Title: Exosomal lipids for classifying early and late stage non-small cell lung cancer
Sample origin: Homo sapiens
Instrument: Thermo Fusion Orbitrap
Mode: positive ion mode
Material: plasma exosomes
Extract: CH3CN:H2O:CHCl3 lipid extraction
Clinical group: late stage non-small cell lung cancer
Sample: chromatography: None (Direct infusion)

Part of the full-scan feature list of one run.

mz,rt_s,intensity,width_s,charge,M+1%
773.588,276,1.0e5,43,-,-
759.638,276,1.0e5,48,-,-
442.791,276,1.0e5,54,-,-
671.638,276,9.9e4,48,-,-
890.817,276,9.8e4,54,-,-
853.796,276,9.6e4,38,-,-
744.590,276,9.3e4,200,-,-
358.308,276,9.3e4,43,-,-
259.190,276,9.3e4,65,-,-
838.786,276,9.2e4,129,-,-
805.555,276,8.9e4,130,-,-
796.585,276,8.9e4,32,-,-
816.744,276,8.9e4,65,-,-
769.594,276,8.5e4,32,-,-
751.620,281,1.3e5,129,-,-
261.185,281,1.0e5,38,-,-
591.430,281,9.4e4,167,-,-
837.774,281,8.8e4,43,-,-
257.247,281,8.2e4,75,-,-
810.601,287,2.2e6,22,-,-
173.449,287,2.3e5,108,-,-
665.606,287,1.3e5,285,-,-
574.286,287,1.2e5,91,-,-
485.388,287,1.2e5,118,-,-
687.442,287,1.1e5,226,-,-
903.741,287,1.1e5,194,-,-
812.672,287,1.1e5,54,-,-
417.231,287,1.1e5,102,-,-
742.575,287,1.1e5,129,-,-
333.283,287,1.1e5,59,-,-
204.089,287,1.0e5,66,-,-
925.805,287,1.0e5,140,-,-
526.556,287,1.0e5,75,-,-
1002.795,287,1.0e5,65,-,-
522.597,287,9.9e4,91,-,-
819.727,287,9.7e4,48,-,-
883.764,292,1.0e5,199,-,-
660.489,292,9.7e4,167,-,-
473.399,292,9.4e4,86,-,-
354.337,298,3.8e5,43,-,-
569.460,298,1.9e5,32,-,-
932.726,298,1.6e5,43,-,-
301.205,298,1.5e5,97,-,-
221.170,298,1.1e5,70,-,-
723.508,298,1.1e5,113,-,-
657.593,298,1.1e5,38,-,-
626.484,298,1.0e5,32,-,-
810.557,298,9.5e4,108,-,-
417.218,298,9.5e4,81,-,-
688.603,298,9.4e4,65,-,-
723.601,308,1.4e5,172,-,-
537.165,308,1.2e5,199,-,-
564.499,308,1.1e5,75,-,-
796.585,314,8.8e4,27,-,-
277.216,319,8.9e4,91,-,-
757.557,319,8.6e4,205,-,-
191.107,319,8.4e4,91,-,-
769.593,319,8.0e4,65,-,-
569.459,324,1.3e5,32,-,-
282.279,324,8.9e4,113,-,-
853.805,330,2.2e5,54,-,-
337.329,330,1.1e5,161,-,-
540.572,330,9.0e4,81,-,-
329.243,335,8.0e4,43,-,-
280.235,335,7.6e4,32,-,-
922.786,341,8.8e4,59,-,-
812.672,341,8.7e4,59,-,-
180.138,346,1.0e5,59,-,-
770.851,346,9.7e4,81,-,-
341.361,346,9.1e4,118,-,-
644.625,346,8.9e4,75,-,-
671.638,346,8.5e4,38,-,-
338.342,351,1.6e7,27,-,-
874.786,351,2.4e6,135,-,-
389.257,351,2.6e5,75,-,-
1002.795,351,1.3e5,32,-,-
558.509,351,9.5e4,75,-,-
926.817,351,9.4e4,75,-,-
230.248,351,9.3e4,113,-,-
810.601,357,2.2e6,65,-,-
900.801,357,8.7e5,38,-,-
569.460,357,1.6e5,43,-,-
167.070,357,1.5e5,48,-,-
883.770,357,1.4e5,339,-,-
1208.046,357,1.2e5,32,-,-
503.887,357,1.2e5,119,-,-
568.603,357,1.2e5,178,-,-
587.544,357,1.2e5,65,-,-
624.847,357,1.1e5,205,-,-
759.638,357,1.1e5,43,-,-
285.170,357,1.1e5,65,-,-
235.206,357,1.0e5,285,-,-
719.649,357,1.0e5,161,-,-
225.149,357,9.6e4,54,-,-
703.654,357,9.0e4,59,-,-
436.870,357,8.8e4,102,-,-
203.143,357,8.6e4,129,-,-
649.384,357,7.9e4,48,-,-
488.872,362,1.2e5,145,-,-
610.184,362,1.1e5,232,-,-
504.858,368,1.1e5,140,-,-
301.205,373,1.1e5,32,-,-
463.150,373,8.9e4,54,-,-
447.117,373,7.8e4,27,-,-
259.282,378,8.2e4,65,-,-
417.231,384,7.0e4,38,-,-
569.460,389,1.4e5,38,-,-
267.159,394,1.0e5,38,-,-
1208.185,394,1.0e5,54,-,-
338.342,400,1.4e7,38,-,-
909.788,405,1.0e5,167,-,-
805.555,405,9.3e4,48,-,-
372.105,416,8.0e4,91,-,-
569.459,421,1.5e5,32,-,-
252.159,421,1.2e5,97,-,-
572.845,421,1.0e5,129,-,-
294.939,427,1.5e5,183,-,-
556.860,427,1.3e5,194,-,-
365.105,427,9.2e4,65,-,-
203.143,432,9.4e4,27,-,-
641.149,432,7.2e4,43,-,-
853.804,443,2.4e5,81,-,-
465.218,448,1.2e5,129,-,-
437.186,448,1.0e5,145,-,-
329.243,448,9.6e4,65,-,-
474.940,448,7.8e4,48,-,-
764.575,454,1.2e6,32,1,50
750.559,454,9.1e5,27,-,-
389.257,454,5.4e5,118,-,-
906.710,454,3.5e5,38,-,-
354.337,454,3.3e5,43,-,-
810.558,454,1.7e5,32,-,-
302.269,454,1.3e5,86,-,-
679.482,454,1.3e5,226,-,-
723.508,454,1.3e5,81,-,-
522.597,454,1.2e5,102,-,-
810.601,459,2.2e6,113,-,-
900.801,459,9.9e5,91,-,-
569.460,459,1.4e5,38,-,-
503.887,459,1.2e5,167,-,-
376.313,459,1.2e5,215,-,-
758.650,459,1.1e5,161,-,-
251.164,459,1.1e5,226,-,-
684.203,459,1.1e5,231,-,-
277.216,459,9.8e4,59,-,-
337.329,459,9.2e4,43,-,-
257.247,464,1.2e5,124,-,-
607.391,464,1.2e5,210,-,-
643.607,464,1.0e5,301,-,-
417.218,464,9.3e4,38,-,-
442.791,470,1.2e5,129,-,-
376.298,470,1.1e5,328,-,-
573.440,470,1.0e5,59,-,-
789.620,475,3.7e5,204,-,-
220.182,475,8.5e4,108,-,-
824.761,481,1.4e5,274,-,-
574.286,481,1.1e5,75,-,-
269.138,486,1.2e5,291,-,-
583.470,486,1.1e5,135,-,-
837.774,486,1.1e5,27,-,-
237.148,486,1.0e5,285,-,-
386.326,491,1.1e5,286,-,-
334.178,502,1.4e5,102,-,-
907.852,502,1.0e5,43,-,-
740.676,502,9.6e4,70,-,-
338.342,507,1.7e7,118,-,-
461.257,507,1.4e5,328,-,-
518.322,507,1.3e5,253,-,-
315.309,507,1.2e5,366,-,-
858.482,507,1.2e5,102,-,-
922.786,507,1.2e5,91,-,-
209.154,507,1.1e5,296,-,-
389.257,513,5.4e5,43,-,-
569.460,513,1.7e5,65,-,-
670.510,513,1.2e5,59,-,-
670.468,513,1.2e5,59,-,-
816.744,513,1.1e5,113,-,-
253.180,513,9.6e4,70,-,-
698.662,518,1.4e5,317,-,-
540.571,518,1.0e5,134,-,-
355.220,518,1.0e5,81,-,-
851.710,518,9.6e4,38,-,-
282.279,518,9.6e4,43,-,-
523.359,518,9.0e4,108,-,-
1207.910,524,1.8e5,59,-,-
610.184,524,1.3e5,86,-,-
339.348,524,1.2e5,75,-,-
267.159,524,1.1e5,156,-,-
687.442,529,1.2e5,91,-,-
205.159,529,1.1e5,345,-,-
285.170,534,9.5e4,43,-,-
723.508,540,1.1e5,118,-,-
513.353,540,9.1e4,70,-,-
883.771,545,1.6e5,140,-,-
719.649,545,1.1e5,124,-,-
684.203,545,1.1e5,75,-,-
742.575,545,1.0e5,65,-,-
389.257,550,4.8e5,54,-,-
1023.773,550,1.1e5,54,-,-
796.585,550,9.1e4,70,-,-
744.590,556,1.3e5,124,-,-
736.572,556,1.1e5,75,-,-
788.672,556,8.6e4,38,-,-
337.329,561,1.2e5,86,-,-
354.337,561,1.1e5,54,-,-
522.597,567,1.0e5,43,-,-
824.770,588,1.2e6,48,-,-
679.482,588,1.3e5,108,-,-
523.359,588,1.3e5,48,-,-
810.601,593,2.4e6,70,-,-
1002.795,593,1.1e5,38,-,-
909.788,593,1.0e5,38,-,-
874.786,599,3.2e6,178,-,-
900.801,599,1.2e6,151,-,-
269.175,599,1.2e5,328,-,-
474.270,599,1.1e5,156,-,-
617.356,599,1.1e5,70,-,-
209.154,604,1.1e5,32,-,-
